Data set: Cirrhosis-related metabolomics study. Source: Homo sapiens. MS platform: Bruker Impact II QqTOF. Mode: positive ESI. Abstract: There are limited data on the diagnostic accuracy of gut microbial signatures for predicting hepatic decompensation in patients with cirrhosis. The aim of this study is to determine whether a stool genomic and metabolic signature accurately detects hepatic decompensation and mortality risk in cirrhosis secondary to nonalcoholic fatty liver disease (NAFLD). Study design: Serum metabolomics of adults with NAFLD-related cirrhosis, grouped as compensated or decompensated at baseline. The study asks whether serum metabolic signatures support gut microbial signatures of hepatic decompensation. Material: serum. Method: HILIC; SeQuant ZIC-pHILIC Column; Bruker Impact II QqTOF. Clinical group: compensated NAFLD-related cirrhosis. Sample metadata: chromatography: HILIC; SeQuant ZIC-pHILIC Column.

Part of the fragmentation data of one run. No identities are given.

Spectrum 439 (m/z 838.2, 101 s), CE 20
mz = 634.2; 633.2; 616.1; 430.1; 429.1; 428.1; 411.1; 225.1; 224.1; 223.1; 206.1
relative abundance = 40; 155; 44; 84; 138; 877; 169; 41; 89; 1000; 196

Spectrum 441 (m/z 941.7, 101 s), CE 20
mz = 634.2; 633.2; 429.1; 428.1; 411.1; 223.1; 206.1
relative abundance = 207; 673; 203; 933; 190; 1000; 252

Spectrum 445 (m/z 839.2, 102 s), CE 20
mz = 635.2; 634.2; 633.2; 430.1; 429.1; 428.1; 413.1; 412.1; 411.1; 225.1; 224.1; 223.1; 206.1
relative abundance = 28; 42; 174; 119; 149; 863; 29; 40; 193; 33; 92; 1000; 162

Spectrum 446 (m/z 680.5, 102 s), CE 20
mz = 665.5; 664.5; 663.5; 607.4; 376.3; 206.1
relative abundance = 195; 547; 1000; 217; 253; 109

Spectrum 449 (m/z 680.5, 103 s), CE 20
mz = 665.5; 664.5; 663.5; 608.4; 607.4; 376.3; 206.1
relative abundance = 159; 568; 1000; 100; 201; 155; 54

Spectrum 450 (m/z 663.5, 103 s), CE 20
mz = 663.5; 607.4; 376.3
relative abundance = 1000; 472; 523

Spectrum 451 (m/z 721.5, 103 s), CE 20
mz = 721.5; 663.5
relative abundance = 1000; 756

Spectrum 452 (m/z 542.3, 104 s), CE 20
mz = 462.3
relative abundance = 1000

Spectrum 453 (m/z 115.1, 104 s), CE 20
mz = 72.1
relative abundance = 1000

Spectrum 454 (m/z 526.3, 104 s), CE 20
mz = 463.2; 72.0
relative abundance = 1000; 604

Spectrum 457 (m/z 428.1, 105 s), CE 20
mz = 224.1; 223.1; 208.1; 207.1; 206.1
relative abundance = 36; 506; 54; 108; 1000

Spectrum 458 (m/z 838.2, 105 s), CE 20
mz = 633.2; 430.1; 429.1; 428.1; 411.1; 224.1; 223.1; 206.1
relative abundance = 126; 87; 139; 616; 184; 95; 1000; 169

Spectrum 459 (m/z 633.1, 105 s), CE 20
mz = 428.1; 411.1; 225.1; 224.1; 223.1; 207.1; 206.1
relative abundance = 139; 101; 58; 89; 1000; 56; 527

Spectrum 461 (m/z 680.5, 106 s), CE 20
mz = 665.5; 664.5; 663.5; 609.4; 608.4; 607.4; 551.3
relative abundance = 115; 531; 1000; 21; 76; 180; 35

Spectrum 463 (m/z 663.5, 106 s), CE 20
mz = 663.5; 609.4; 608.4; 607.4; 553.3; 552.3; 551.3; 495.3
relative abundance = 1000; 29; 156; 351; 31; 55; 188; 43

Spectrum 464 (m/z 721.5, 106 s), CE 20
mz = 721.5; 665.5; 664.5; 663.5; 608.4; 607.4
relative abundance = 476; 110; 427; 1000; 72; 151

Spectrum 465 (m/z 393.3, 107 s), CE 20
mz = 377.3; 376.3; 149.0
relative abundance = 216; 1000; 69

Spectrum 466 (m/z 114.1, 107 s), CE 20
mz = 114.1; 70.1
relative abundance = 747; 1000

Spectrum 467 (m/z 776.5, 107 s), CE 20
mz = 776.5; 776.2; 742.5; 741.5; 485.3; 446.1; 445.1; 429.1; 372.1; 371.1; 355.1; 315.2; 297.1; 229.2; 114.1
relative abundance = 1000; 310; 343; 565; 308; 167; 291; 228; 361; 799; 292; 211; 165; 207; 658

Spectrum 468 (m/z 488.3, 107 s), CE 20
mz = 474.3; 473.3; 471.3; 418.3; 417.3; 362.2; 361.2; 358.3; 357.3; 355.3; 89.1
relative abundance = 299; 1000; 74; 102; 504; 99; 263; 77; 200; 75; 85

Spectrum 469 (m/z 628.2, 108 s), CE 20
mz = 628.2; 446.1; 445.1; 429.1; 373.1; 372.1; 371.1; 357.1; 356.1; 355.1; 297.1; 223.1; 101.1
relative abundance = 118; 94; 240; 180; 200; 394; 1000; 116; 174; 540; 135; 382; 148

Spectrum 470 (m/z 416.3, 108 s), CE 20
mz = 416.3; 323.3; 171.1; 85.1; 76.0
relative abundance = 1000; 250; 402; 194; 694

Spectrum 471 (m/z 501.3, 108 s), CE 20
mz = 491.9; 487.3; 485.3; 484.3; 467.3; 466.3; 103.1; 89.1
relative abundance = 179; 253; 261; 215; 333; 1000; 150; 231

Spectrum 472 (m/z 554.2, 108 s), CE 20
mz = 552.4; 551.9; 549.9; 536.5; 535.5; 517.5; 489.5; 374.1; 373.1; 372.1; 371.1; 357.1; 356.1; 355.1; 317.3; 299.3; 299.1; 297.1; 281.3; 281.1; 225.1; 224.1; 223.1; 103.1; 101.1; 89.1; 73.1
relative abundance = 51; 65; 65; 49; 97; 86; 79; 53; 182; 383; 1000; 122; 190; 551; 65; 62; 114; 133; 76; 67; 56; 109; 501; 84; 73; 167; 49

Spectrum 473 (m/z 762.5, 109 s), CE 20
mz = 762.6; 762.5; 745.5; 728.5; 727.5; 471.3; 315.2; 159.1; 102.1; 101.1
relative abundance = 1000; 970; 188; 281; 618; 296; 186; 195; 305; 211

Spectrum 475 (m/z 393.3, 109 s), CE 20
mz = 393.3; 378.3; 377.3; 376.3; 149.0
relative abundance = 22; 30; 224; 1000; 20

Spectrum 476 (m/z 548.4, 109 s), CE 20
mz = 548.4; 543.4; 542.9; 533.4; 532.4; 531.4; 515.4; 514.4; 513.4; 428.3; 427.3; 344.3; 343.3; 275.2; 258.2; 257.2; 239.2; 189.1; 171.1; 159.1; 147.1; 145.1; 133.1; 115.1; 103.1; 101.1; 89.1; 87.0
relative abundance = 162; 49; 86; 39; 211; 742; 73; 299; 1000; 87; 245; 45; 224; 44; 53; 515; 36; 57; 94; 47; 33; 55; 58; 32; 67; 94; 133; 31

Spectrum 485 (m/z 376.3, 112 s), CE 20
mz = 376.3; 302.2; 293.2; 292.2; 209.1; 143.1; 129.0
relative abundance = 1000; 65; 40; 46; 29; 93; 31

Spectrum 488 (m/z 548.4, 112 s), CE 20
mz = 548.4; 543.4; 542.9; 533.4; 532.4; 531.4; 515.4; 514.4; 513.4; 428.3; 427.3; 344.3; 343.3; 275.2; 258.2; 257.2; 189.1; 171.1; 159.1; 147.1; 145.1; 133.1; 125.1; 115.1; 103.1; 101.1; 89.1; 87.0
relative abundance = 123; 62; 106; 41; 168; 589; 55; 309; 1000; 67; 251; 38; 159; 34; 63; 421; 50; 120; 75; 69; 77; 108; 40; 57; 113; 112; 200; 35

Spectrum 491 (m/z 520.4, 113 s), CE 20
mz = 520.4; 514.4; 513.9; 504.3; 503.3; 487.3; 486.3; 485.3; 428.3; 427.3; 399.2; 316.2; 315.2; 257.2; 230.2; 229.1; 189.1; 171.1; 159.1; 147.1; 145.1; 133.1; 115.1; 103.1; 101.1; 101.1; 89.1; 87.0
relative abundance = 90; 52; 93; 82; 275; 51; 259; 1000; 45; 136; 73; 62; 276; 186; 48; 467; 41; 99; 60; 68; 68; 111; 64; 93; 98; 47; 228; 42

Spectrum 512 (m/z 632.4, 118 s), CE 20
mz = 632.5; 632.1; 630.5; 623.9; 623.4; 622.9; 235.2; 205.1; 203.2; 191.1; 189.2; 177.1; 175.1; 161.1; 159.1; 147.1; 145.1; 133.1; 131.1; 129.1; 117.1; 115.1; 103.1; 101.1; 101.1; 89.1; 87.1; 87.0
relative abundance = 1000; 139; 121; 81; 81; 85; 48; 98; 90; 190; 104; 208; 48; 99; 278; 337; 330; 508; 123; 95; 131; 212; 394; 251; 102; 603; 99; 85

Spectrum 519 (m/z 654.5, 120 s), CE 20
mz = 654.5; 652.5; 652.1; 651.8; 651.5; 645.5; 645.0; 235.2; 205.1; 203.2; 191.1; 189.2; 177.1; 161.1; 159.1; 147.1; 145.1; 133.1; 131.1; 129.1; 117.1; 115.1; 103.1; 101.1; 101.1; 89.1; 87.1; 87.0
relative abundance = 1000; 143; 76; 100; 83; 101; 97; 87; 113; 95; 251; 147; 269; 132; 236; 440; 281; 628; 134; 101; 147; 186; 462; 354; 169; 773; 129; 152

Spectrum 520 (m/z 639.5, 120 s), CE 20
mz = 639.5; 637.5; 637.1; 636.8; 636.5; 631.4; 630.9; 235.2; 205.1; 203.2; 191.1; 189.2; 177.1; 161.1; 159.1; 147.1; 145.1; 133.1; 131.1; 129.1; 117.1; 115.1; 103.1; 101.1; 101.1; 89.1; 87.1; 87.0
relative abundance = 1000; 132; 120; 100; 59; 107; 99; 62; 85; 72; 188; 108; 209; 84; 197; 295; 239; 525; 90; 96; 117; 176; 361; 220; 108; 729; 105; 127

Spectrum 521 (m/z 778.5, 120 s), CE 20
mz = 778.9; 778.6; 778.2; 776.6; 249.2; 235.2; 205.1; 203.2; 191.1; 189.2; 177.1; 175.1; 161.1; 159.1; 147.1; 145.1; 143.1; 133.1; 131.1; 129.1; 117.1; 115.1; 103.1; 101.1; 101.1; 89.1; 87.1; 87.0
relative abundance = 40; 1000; 63; 167; 42; 54; 103; 73; 154; 73; 147; 50; 107; 200; 253; 232; 52; 339; 92; 67; 121; 162; 280; 165; 101; 323; 63; 99

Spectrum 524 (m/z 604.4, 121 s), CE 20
mz = 604.4; 602.8; 602.4; 594.9; 594.4; 593.9; 587.4; 235.2; 205.1; 203.2; 191.1; 189.2; 177.1; 161.1; 159.1; 147.1; 145.1; 133.1; 131.1; 129.1; 117.1; 115.1; 103.1; 101.1; 101.1; 89.1; 87.1; 87.0
relative abundance = 776; 124; 1000; 75; 98; 139; 70; 79; 112; 106; 264; 117; 256; 139; 256; 476; 325; 707; 126; 111; 141; 190; 536; 265; 174; 902; 115; 122

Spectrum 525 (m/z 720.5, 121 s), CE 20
mz = 720.5; 720.2; 718.8; 718.5; 685.4; 249.2; 235.2; 219.2; 205.2; 203.2; 191.1; 189.2; 177.1; 161.1; 159.1; 147.1; 145.1; 133.1; 131.1; 129.1; 117.1; 115.1; 103.1; 101.1; 101.1; 89.1; 87.1; 87.0
relative abundance = 1000; 78; 51; 333; 64; 54; 82; 56; 146; 81; 231; 144; 219; 137; 271; 391; 279; 566; 130; 76; 122; 186; 417; 244; 110; 520; 80; 106

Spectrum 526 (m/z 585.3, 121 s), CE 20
mz = 585.3; 583.4; 583.3; 583.1; 582.4; 579.9; 578.9; 300.1; 299.1; 286.1; 191.1; 189.2; 177.1; 161.1; 159.1; 147.1; 145.1; 133.1; 131.1; 129.1; 117.1; 115.1; 103.1; 101.1; 101.1; 89.1; 87.1; 87.0
relative abundance = 169; 45; 37; 37; 31; 50; 44; 212; 1000; 41; 75; 37; 84; 31; 94; 120; 104; 236; 43; 35; 43; 72; 163; 109; 56; 308; 46; 57

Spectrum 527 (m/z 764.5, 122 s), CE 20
mz = 764.5; 762.9; 762.5; 393.3; 376.3; 249.2; 235.2; 205.1; 203.2; 191.1; 189.2; 177.1; 175.1; 161.1; 159.1; 147.1; 145.1; 133.1; 131.1; 129.1; 117.1; 115.1; 103.1; 101.1; 101.1; 89.1; 87.1; 87.0
relative abundance = 1000; 109; 543; 85; 63; 61; 82; 116; 102; 224; 104; 169; 51; 149; 263; 399; 276; 520; 104; 78; 105; 186; 373; 202; 140; 500; 97; 89

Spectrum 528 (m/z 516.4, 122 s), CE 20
mz = 516.4; 514.4; 507.9; 507.4; 506.9; 503.3; 499.4; 485.3; 427.3; 315.2; 257.2; 229.1; 205.1; 191.1; 177.1; 171.1; 161.1; 159.1; 147.1; 145.1; 133.1; 117.1; 115.1; 103.1; 101.1; 101.1; 89.1; 87.0
relative abundance = 609; 185; 94; 93; 155; 233; 198; 1000; 121; 270; 174; 360; 92; 112; 108; 83; 118; 105; 368; 179; 431; 144; 108; 636; 213; 158; 899; 139

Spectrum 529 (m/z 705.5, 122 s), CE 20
mz = 705.8; 705.5; 705.2; 703.5; 249.2; 235.2; 205.1; 203.2; 191.1; 189.2; 177.1; 161.1; 159.1; 147.1; 145.1; 133.1; 131.1; 131.1; 129.1; 117.1; 115.1; 115.1; 103.1; 101.1; 101.1; 89.1; 87.1; 87.0
relative abundance = 73; 1000; 193; 74; 90; 78; 141; 104; 273; 131; 259; 180; 281; 557; 344; 688; 144; 61; 110; 146; 207; 57; 534; 253; 195; 732; 114; 135

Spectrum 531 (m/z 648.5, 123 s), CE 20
mz = 648.5; 646.8; 646.5; 646.0; 645.5; 637.9; 235.2; 205.2; 203.2; 191.1; 189.2; 177.1; 161.1; 159.1; 147.1; 145.1; 133.1; 131.1; 131.1; 129.1; 117.1; 115.1; 103.1; 101.1; 101.1; 89.1; 87.1; 87.0
relative abundance = 779; 134; 1000; 83; 63; 71; 71; 116; 79; 277; 90; 286; 138; 188; 551; 256; 787; 97; 65; 108; 151; 173; 536; 225; 157; 877; 109; 110

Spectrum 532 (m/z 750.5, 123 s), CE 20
mz = 750.5; 748.9; 748.5; 748.2; 748.0; 747.9; 249.2; 235.2; 205.1; 203.2; 191.1; 189.2; 177.1; 161.1; 159.1; 147.1; 145.1; 133.1; 131.1; 129.1; 117.1; 115.1; 103.1; 101.1; 101.1; 89.1; 87.1; 87.0
relative abundance = 858; 163; 1000; 74; 71; 70; 70; 63; 143; 115; 287; 105; 237; 168; 227; 438; 254; 619; 127; 82; 127; 182; 405; 237; 130; 519; 97; 98

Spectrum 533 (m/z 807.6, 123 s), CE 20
mz = 807.9; 807.6; 807.2; 805.9; 805.6; 249.2; 235.2; 205.1; 203.2; 191.1; 189.2; 177.1; 161.1; 159.1; 147.1; 145.1; 133.1; 131.1; 129.1; 117.1; 115.1; 103.1; 101.1; 101.1; 89.1; 87.1; 87.0; 73.1
relative abundance = 65; 1000; 156; 78; 93; 57; 64; 128; 100; 221; 98; 172; 139; 222; 294; 253; 470; 118; 94; 111; 189; 353; 190; 133; 588; 125; 93; 57

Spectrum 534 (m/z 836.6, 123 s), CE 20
mz = 836.9; 836.6; 836.3; 834.6; 249.2; 235.2; 205.2; 203.2; 191.1; 189.2; 177.1; 175.1; 161.1; 159.1; 147.1; 145.1; 143.1; 133.1; 131.1; 129.1; 117.1; 115.1; 103.1; 101.1; 101.1; 89.1; 87.1; 87.0
relative abundance = 69; 1000; 86; 100; 34; 44; 54; 80; 118; 39; 123; 39; 63; 137; 225; 154; 37; 300; 82; 64; 69; 90; 193; 116; 59; 302; 59; 38

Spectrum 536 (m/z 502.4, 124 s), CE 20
mz = 502.4; 500.4; 500.4; 493.3; 492.8; 491.9; 489.3; 486.3; 485.3; 471.3; 257.2; 205.1; 191.1; 177.1; 161.1; 159.1; 147.1; 145.1; 133.1; 117.1; 115.1; 103.1; 101.1; 101.1; 89.1; 87.1; 87.0; 85.1
relative abundance = 833; 184; 185; 78; 141; 74; 112; 102; 415; 272; 110; 76; 140; 98; 110; 107; 444; 150; 542; 115; 111; 671; 180; 180; 1000; 89; 122; 75

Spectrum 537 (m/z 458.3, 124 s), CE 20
mz = 458.3; 456.4; 456.3; 448.8; 445.3; 443.3; 442.3; 441.3; 427.3; 257.2; 205.2; 191.1; 177.1; 161.1; 159.1; 147.1; 145.1; 133.1; 117.1; 115.1; 103.1; 101.1; 101.1; 89.1; 87.1; 87.0; 85.1; 73.1
relative abundance = 522; 70; 99; 56; 45; 78; 136; 541; 101; 117; 85; 94; 52; 112; 52; 333; 91; 337; 84; 61; 602; 118; 145; 1000; 59; 131; 50; 47

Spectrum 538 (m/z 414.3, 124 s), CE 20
mz = 414.3; 412.3; 399.3; 398.3; 397.3; 395.3; 263.2; 205.2; 189.2; 177.1; 161.1; 147.1; 145.1; 133.1; 129.1; 117.1; 115.1; 115.1; 103.1; 101.1; 101.1; 99.1; 90.1; 89.1; 87.1; 87.0; 73.1
relative abundance = 468; 79; 54; 262; 1000; 60; 80; 106; 64; 72; 206; 321; 124; 247; 51; 193; 60; 82; 876; 177; 218; 52; 73; 968; 106; 144; 55

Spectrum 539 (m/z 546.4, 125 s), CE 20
mz = 546.4; 544.4; 535.9; 532.4; 531.4; 529.4; 514.4; 513.4; 511.3; 427.3; 343.3; 257.2; 205.1; 191.1; 177.1; 171.1; 161.1; 159.1; 147.1; 145.1; 133.1; 117.1; 115.1; 103.1; 101.1; 101.1; 89.1; 87.0
relative abundance = 865; 394; 102; 123; 462; 208; 187; 802; 97; 219; 219; 396; 94; 188; 196; 108; 130; 107; 447; 158; 735; 105; 116; 620; 176; 169; 1000; 138

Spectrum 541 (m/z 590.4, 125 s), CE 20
mz = 590.4; 588.4; 587.9; 587.8; 587.4; 580.9; 579.9; 573.4; 235.2; 205.1; 191.1; 177.1; 161.1; 159.1; 147.1; 145.1; 133.1; 131.1; 129.1; 117.1; 115.1; 103.1; 101.1; 101.1; 89.1; 87.1; 87.0; 73.1
relative abundance = 855; 497; 112; 83; 83; 66; 68; 107; 66; 85; 200; 221; 110; 122; 474; 174; 752; 66; 85; 111; 110; 542; 168; 162; 1000; 76; 129; 52

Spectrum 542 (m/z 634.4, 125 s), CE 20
mz = 634.4; 632.8; 632.5; 632.1; 632.0; 631.8; 631.5; 617.4; 235.2; 205.2; 191.1; 189.2; 177.1; 161.1; 159.1; 147.1; 145.1; 133.1; 131.1; 129.1; 117.1; 115.1; 103.1; 101.1; 101.1; 89.1; 87.1; 87.0
relative abundance = 775; 112; 854; 119; 236; 146; 152; 84; 98; 124; 276; 96; 312; 148; 180; 444; 228; 906; 87; 101; 156; 154; 585; 218; 166; 1000; 107; 170

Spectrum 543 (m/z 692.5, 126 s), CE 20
mz = 692.5; 690.8; 690.5; 690.2; 690.0; 689.8; 689.5; 235.2; 205.1; 203.2; 191.1; 189.2; 177.1; 161.1; 159.1; 147.1; 145.1; 133.1; 131.1; 129.1; 117.1; 115.1; 103.1; 101.1; 101.1; 89.1; 87.1; 87.0
relative abundance = 971; 214; 1000; 133; 146; 121; 106; 112; 160; 100; 302; 98; 345; 170; 217; 625; 262; 873; 124; 116; 148; 188; 529; 228; 195; 894; 98; 164
